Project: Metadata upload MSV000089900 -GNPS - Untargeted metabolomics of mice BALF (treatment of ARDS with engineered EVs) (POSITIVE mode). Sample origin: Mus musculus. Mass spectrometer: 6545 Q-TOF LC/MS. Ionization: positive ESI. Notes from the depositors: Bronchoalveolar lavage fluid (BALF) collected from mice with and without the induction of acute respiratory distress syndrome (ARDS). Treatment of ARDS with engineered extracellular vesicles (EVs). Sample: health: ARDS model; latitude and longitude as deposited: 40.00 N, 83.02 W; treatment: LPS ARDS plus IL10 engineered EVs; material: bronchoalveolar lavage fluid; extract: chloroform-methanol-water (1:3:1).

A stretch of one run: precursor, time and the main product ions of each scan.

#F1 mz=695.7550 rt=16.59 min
#m/z	intensidad
57.0678	2
59.0490	2
187.2261	2
270.0758	4
270.3140	65
271.3151	11
425.4439	73
426.4477	100
427.4498	4
675.2629	4

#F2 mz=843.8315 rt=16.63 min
#m/z	intensidad
59.0518	2
117.0879	3
316.0089	6
319.1478	6
391.1956	2
391.2815	5
397.4128	7
419.2164	2
419.3960	96
420.4006	6
425.4459	7
447.4266	100
448.4249	19
572.4623	5
677.3616	3
708.9461	3
719.4463	3
728.5076	3
769.9724	2
775.5159	3
794.5099	5
825.5087	4
833.7864	4

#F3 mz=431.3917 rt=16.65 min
#m/z	intensidad
60.0541	3
83.0836	2
93.0704	3
102.0876	3
134.0663	2
156.1095	3
183.1482	5
250.8806	3
269.0527	3
285.2430	6
294.1154	2
311.1799	3
311.2928	52
312.2961	100
317.1759	3
330.2864	2
396.3615	3
399.1537	2
399.3813	2
431.3921	50

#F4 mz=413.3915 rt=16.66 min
#m/z	intensidad
71.0840	2
186.2191	1
277.1929	1
312.2491	1
325.3306	1
349.1249	2
349.1818	2
380.9498	4
381.0031	3
381.1527	2
381.1822	1
395.4082	6
413.3907	100

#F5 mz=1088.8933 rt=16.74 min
#m/z	intensidad
71.0828	4
86.0937	3
184.0681	2
214.2513	4
411.4211	2
425.4452	100
426.4480	76
427.4376	2
447.4279	3
608.3876	3
623.0609	2
663.4744	23
664.4790	23
723.0328	3
889.8949	2

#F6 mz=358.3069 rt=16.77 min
#m/z	intensidad
57.0704	17
57.0836	2
95.0828	14
184.0726	14
251.1869	26
301.0702	3
309.8775	1
340.3128	12
340.3378	20
340.4044	1
358.3050	100

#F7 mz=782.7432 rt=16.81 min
#m/z	intensidad
60.0792	3
73.0630	3
86.0948	4
89.0611	3
104.1053	4
165.1648	3
177.1155	4
184.0723	100
185.0753	10
358.3063	57
359.0189	4
359.3121	4
447.4257	89
448.4311	8

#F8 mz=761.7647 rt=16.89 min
#m/z	intensidad
305.2048	2
306.7837	1
311.1943	2
327.1440	2
337.2316	1
338.2260	3
359.3151	3
425.4453	36
426.0558	1
426.4469	27
426.5078	1
428.0812	1
428.1687	1
476.4558	1
523.2704	2
728.5068	1
739.2858	1
750.8303	1
751.2487	1
755.5126	1
761.7641	100

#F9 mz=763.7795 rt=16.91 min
#m/z	intensidad
57.0718	2
102.1312	2
107.0846	3
117.0665	3
133.1003	2
146.9803	3
161.1310	3
214.2486	6
293.7239	3
313.2736	3
338.2606	4
357.3258	2
385.3637	5
425.4433	98
426.4475	100
427.4490	2
478.3177	2
623.5015	39
635.4055	3
718.2256	2

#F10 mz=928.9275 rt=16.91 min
#m/z	intensidad
59.0466	3
71.0842	5
86.0971	4
119.0845	4
131.0861	2
336.0344	2
379.9302	2
475.4568	96
476.4603	100
477.4649	6
505.2515	29
513.6056	5
582.0904	2
668.4847	2
910.9349	2

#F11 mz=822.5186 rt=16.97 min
#m/z	intensidad
269.2814	3
360.3174	2
397.4105	3
398.3327	3
398.4101	1
399.1370	1
425.4397	3
426.4207	1
426.4679	1
454.4823	1
479.4018	1
480.5003	1
489.3080	1
566.2093	1
652.9120	3
702.3760	2
754.5266	4
790.6004	1
805.6840	1
813.4745	1
822.5175	100

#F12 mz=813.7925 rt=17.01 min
#m/z	intensidad
86.0944	4
146.9826	4
156.1490	4
360.3198	10
361.3285	15
364.1756	2
372.1998	6
475.4569	91
476.4615	100
572.4721	2
695.4610	4
715.4485	3
728.5067	3
754.5131	4
755.5336	5
756.5351	4
772.3602	3
773.4414	2
796.5599	2

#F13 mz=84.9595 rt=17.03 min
#m/z	intensidad
56.9397	11
56.9635	23
84.9593	100

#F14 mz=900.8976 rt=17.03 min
#m/z	intensidad
86.0970	2
266.2792	2
383.6802	4
384.3557	2
416.3875	6
425.4464	3
426.4572	3
429.1111	2
447.0624	3
447.4261	100
448.4284	95
453.4731	2
475.3412	4
475.4089	5
475.4568	78
476.4608	98
477.3823	2
477.4496	2
764.5085	3
854.5070	2

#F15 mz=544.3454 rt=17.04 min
#m/z	intensidad
60.0559	2
60.0797	19
86.0949	5
133.1010	14
184.0726	100
485.2601	3

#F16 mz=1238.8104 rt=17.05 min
#m/z	intensidad
250.8193	1
752.0776	1
754.5305	14
1012.6946	3
1238.8087	100

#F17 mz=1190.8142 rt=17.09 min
#m/z	intensidad
705.5156	2
706.5342	54
707.4166	1
707.5461	4
707.7396	1
948.6169	3
1190.8127	100

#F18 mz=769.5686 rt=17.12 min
#m/z	intensidad
123.0810	2
130.1573	6
133.1004	51
149.0954	7
171.1011	15
189.1098	13
285.2888	100
286.2942	3
485.2876	3

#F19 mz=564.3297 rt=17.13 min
#m/z	intensidad
80.0490	100
104.1064	4
127.0858	3
133.1004	21
149.0938	3
189.1119	5
262.2519	3
532.2740	2

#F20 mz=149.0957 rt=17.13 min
#m/z	intensidad
79.0525	10
84.9596	100
85.0204	3
85.9621	5
93.0144	5
130.9453	5
149.0969	18

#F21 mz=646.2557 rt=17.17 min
#m/z	intensidad
153.0505	3
187.1118	10
217.1198	2
239.1265	7
262.1207	7
264.2698	1
273.0941	8
297.3261	13
307.2703	19
307.3075	7
307.3326	2
308.2680	11
311.2561	3
311.2922	1
339.1932	3
361.1915	1
362.3740	9
394.2780	2
430.7309	7
469.3462	2
497.3778	1
502.3223	2
603.1949	6
614.2934	1
646.2522	100

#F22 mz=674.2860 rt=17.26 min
#m/z	intensidad
86.0944	18
87.0412	10
100.0818	13
133.0979	3
141.0885	4
146.9817	6
184.0680	4
201.0722	5
225.1878	2
247.0599	2
318.0360	2
337.1946	7
358.1881	13
372.3525	8
453.3578	6
461.7059	5
476.3120	2
478.3315	10
520.9288	5
523.4708	11
561.9799	6
574.8873	7
586.4073	4
594.3183	8
610.4304	6
614.5475	5
617.7051	2
674.2855	100

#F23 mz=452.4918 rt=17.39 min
#m/z	intensidad
283.1769	1
335.1200	1
434.3241	2
435.3449	1
450.2478	1
452.4918	100

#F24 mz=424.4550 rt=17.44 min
#m/z	intensidad
57.0676	1
83.0844	2
133.0785	1
195.1192	2
239.1466	5
301.2764	2
340.2131	1
368.3476	2
389.2592	2
393.0129	1
393.2877	1
407.2304	1
407.2945	1
407.3351	11
407.7293	1
408.9119	1
410.8916	2
424.4535	100

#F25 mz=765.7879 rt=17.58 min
#m/z	intensidad
130.1586	13
156.1377	3
369.3835	100
370.3829	3
397.4153	12
624.5015	2

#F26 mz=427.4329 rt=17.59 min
#m/z	intensidad
97.0461	1
99.0596	1
339.3418	15
340.1095	1
395.4044	10
396.4062	1
427.4322	100

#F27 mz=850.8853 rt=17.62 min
#m/z	intensidad
186.2192	3
187.2258	3
215.2511	4
242.2821	3
397.4139	100
398.3648	2
398.4168	69
399.8200	4
453.4770	86
454.4808	99
455.4773	3
482.3752	3

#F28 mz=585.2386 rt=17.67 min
#m/z	intensidad
57.0805	20
71.0853	38
83.0806	19
108.0828	21
109.1000	19
110.0002	13
137.1291	19
155.0983	24
211.2059	100
229.1886	31
281.2914	31
293.1758	16
311.2887	23
324.2293	88
340.0020	17
371.2269	37
428.3024	24
436.7307	21
456.8366	55
457.2009	32
476.3187	66
477.3074	42
480.3354	37
507.3362	17
524.3112	29
531.4424	18
549.4899	17
567.5329	29

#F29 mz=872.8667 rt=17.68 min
#m/z	intensidad
133.0987	2
137.1332	3
138.0384	4
158.1889	3
186.2198	3
266.2845	6
324.9967	2
369.3823	5
391.3625	2
397.4101	7
419.3945	100
419.9173	2
420.3996	48
421.3977	8
475.4575	81
476.4612	80
476.9341	3
477.2476	4
477.4622	10
504.2486	4
523.4607	2

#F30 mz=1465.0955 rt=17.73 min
#m/z	intensidad
184.0731	100
185.0758	12
732.5510	44
733.5522	46
734.5522	2
746.5613	3
834.9165	2
1465.0945	89

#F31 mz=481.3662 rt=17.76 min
#m/z	intensidad
141.8754	1
238.9568	1
255.2685	5
268.2999	2
282.1485	3
282.1711	1
283.1692	4
397.4075	2
435.0771	3
449.0732	2
449.3040	1
451.3687	3
464.8069	4
465.8031	9
466.2954	2
478.8544	1
481.3652	100

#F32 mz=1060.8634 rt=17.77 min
#m/z	intensidad
186.2180	3
397.4136	100
398.4167	56
399.4248	2
551.3254	3
607.3876	3
608.3903	3
663.4737	8
664.4765	16

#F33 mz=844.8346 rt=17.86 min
#m/z	intensidad
90.9749	6
99.1150	6
104.1060	3
146.9784	3
177.0274	9
177.1143	8
343.2260	3
391.3646	24
392.3664	67
393.3199	5
397.4148	26
398.4189	27
418.3875	4
419.3983	28
420.4025	5
430.8466	4
447.4243	14
448.4302	25
459.2409	3
475.4555	82
476.4597	100
477.4112	3
478.3251	4
479.4876	3
523.3519	3
541.5209	4
606.3027	3
660.9633	5

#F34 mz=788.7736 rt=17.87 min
#m/z	intensidad
57.0342	3
115.1115	4
161.0270	2
335.3021	13
336.3020	7
377.9130	3
391.3650	39
392.3669	95
393.2910	3
393.3712	4
419.3972	100
420.3987	66
421.3993	5
475.4508	6
476.3163	3
476.4648	5
478.3246	4
479.3355	5
571.4573	3
729.4563	2
754.5226	3

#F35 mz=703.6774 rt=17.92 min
#m/z	intensidad
184.0726	100
185.0747	5
335.1243	2
335.3018	43
336.3053	3
391.3646	44
392.3673	4

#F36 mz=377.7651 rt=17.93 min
#m/z	intensidad
84.9579	3
195.1108	5
277.1719	1
277.1917	2
313.1633	5
331.1417	4
342.0221	1
345.9153	2
346.2357	2
352.9435	1
358.1200	1
359.2794	1
361.2459	2
362.4303	2
367.9221	4
370.0220	2
375.8795	1
377.7654	100

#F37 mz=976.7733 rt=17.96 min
#m/z	intensidad
71.0835	2
104.1062	2
130.1565	4
273.1508	3
313.3203	100
314.3224	42
315.3276	4
427.0337	3
478.3022	3
543.8074	3
549.4843	3
607.3906	3
608.3972	3
648.9223	2
663.4788	15
664.4787	41
752.5253	3
754.5237	3

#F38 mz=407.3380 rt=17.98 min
#m/z	intensidad
70.0615	22
83.0835	33
92.0535	32
98.0936	36
139.1194	18
179.0655	66
189.1612	25
239.1649	32
241.9161	16
245.9773	38
264.9801	47
270.9440	27
286.0375	23
295.8649	53
316.0215	21
318.1793	20
321.2118	44
327.9358	30
328.8496	23
345.2368	25
351.1823	19
357.2820	24
375.1508	47
379.8550	47
389.0751	25
389.3085	20
391.3033	22
407.3387	100

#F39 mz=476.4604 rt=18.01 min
#m/z	intensidad
56.0460	3
57.0683	7
73.0648	3
81.0689	5
102.0700	5
108.0804	32
109.0999	4
120.0831	3
141.1277	3
165.1649	3
172.0353	2
184.0718	3
234.0654	2
249.8571	2
268.8840	4
301.1913	3
328.9614	2
360.1966	3
397.4109	25
403.2372	2
408.4175	3
417.2371	3
420.9569	2
430.1025	4
445.2193	3
450.2905	2
463.1467	2
476.4617	100

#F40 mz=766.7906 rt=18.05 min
#m/z	intensidad
70.0336	14
84.9596	6
86.0948	7
130.1561	6
146.9787	9
193.0794	9
215.1341	6
248.0374	14
264.2699	10
282.0671	6
313.3192	66
314.3258	47
315.3218	6
369.3808	100
370.3846	90
397.2717	18
397.4142	43
398.2769	8
398.4144	64
453.4749	75
454.3072	5
454.4775	92
454.8027	6
455.4856	16
510.2796	11
549.4833	11
624.5024	5
625.5048	22

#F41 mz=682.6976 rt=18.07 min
#m/z	intensidad
123.0797	9
127.0721	3
130.1617	15
157.1398	5
158.1898	13
211.1500	6
313.3203	72
313.7762	2
314.3237	61
314.6652	2
315.3276	3
348.0705	2
369.3812	79
370.3866	100
371.1759	7
475.4630	2
480.8186	5
523.3947	6
557.2907	3
560.2621	4
566.7574	4
571.3146	4
619.4974	8
647.0569	4
647.6098	3

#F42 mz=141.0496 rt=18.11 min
#m/z	intensidad
76.9271	4
79.0132	5
96.9615	5
108.9271	9
108.9542	41
109.0229	75
109.9450	11
124.9453	11
124.9626	7
125.9391	3
141.0496	100

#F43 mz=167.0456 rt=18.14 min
#m/z	intensidad
70.9778	3
74.9305	4
74.9973	2
88.9536	13
103.0105	13
104.9478	2
105.0308	18
116.9582	9
116.9856	10
121.9787	4
132.9518	5
134.9082	3
134.9590	79
135.0226	28
136.9821	6
137.0341	5
149.0116	4
157.9452	3
167.0453	100

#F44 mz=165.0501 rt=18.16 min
#m/z	intensidad
86.9494	4
88.9664	15
101.0071	5
103.0134	3
132.9023	8
132.9572	100
133.0252	10
133.9576	2
141.9499	3
147.0031	3
147.0401	11
148.9412	4
165.0499	45

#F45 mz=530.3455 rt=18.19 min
#m/z	intensidad
69.0328	20
80.9475	9
87.0769	16
111.0797	9
113.0969	12
118.9782	14
133.0999	100
134.1024	7
143.1069	15
149.0956	5
171.0999	21
172.1029	18
189.1139	19
201.1218	5
262.0031	6
268.0968	6
309.9297	13
343.1214	14
378.7625	6
382.2932	7
421.4768	12
433.3185	19
437.9034	12
443.8340	6
447.9724	12
451.1155	11
465.7976	7
481.0010	6

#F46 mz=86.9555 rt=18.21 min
#m/z	intensidad
56.9391	9
56.9628	40
58.9527	35
59.0071	100
70.9409	77
79.9816	12

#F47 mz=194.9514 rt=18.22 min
#m/z	intensidad
84.9597	100
110.9835	5
116.9007	3
118.9432	4
119.0075	6
132.9199	6
133.0050	7
136.0458	5
144.9056	2
144.9618	7
147.0182	13
148.9573	11
148.9995	5
162.9477	4
163.0140	12
165.0181	4
166.9677	3
177.0327	14

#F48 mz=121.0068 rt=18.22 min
#m/z	intensidad
59.0064	5
60.9517	6
60.9871	4
72.9378	5
75.0003	4
84.9561	3
88.9047	5
88.9522	100
89.0157	8
91.0305	5
93.0124	17
102.9693	5
103.0384	4
104.9355	2
107.0231	3
111.9732	3
121.0050	60

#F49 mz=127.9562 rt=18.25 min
#m/z	intensidad
51.9372	80
51.9631	5
55.9446	100
55.9730	3
56.9399	23
71.9291	38
74.9321	46
79.0149	10
80.0141	24
82.0139	9
83.9567	17
84.9624	6
93.9979	11
95.0031	24
95.8961	37
96.9359	37
120.9233	23

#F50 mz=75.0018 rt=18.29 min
#m/z	intensidad
50.9717	5
51.0030	1
60.9869	2
60.9947	1
65.9774	34
66.0088	2
75.0013	100

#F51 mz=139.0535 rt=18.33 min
#m/z	intensidad
59.0063	14
60.9865	3
62.9338	5
62.9812	5
67.0496	4
67.9352	5
74.9303	100
75.0020	78
77.0176	72
88.9528	19
89.0173	90
89.9307	2
90.9932	61
91.0337	19
92.9479	5
100.9506	4
102.9496	2
105.9406	14
107.0287	46
108.9384	7
108.9667	8
110.9322	11
110.9858	8
116.9330	11
120.9523	19
121.0050	57
121.0440	30
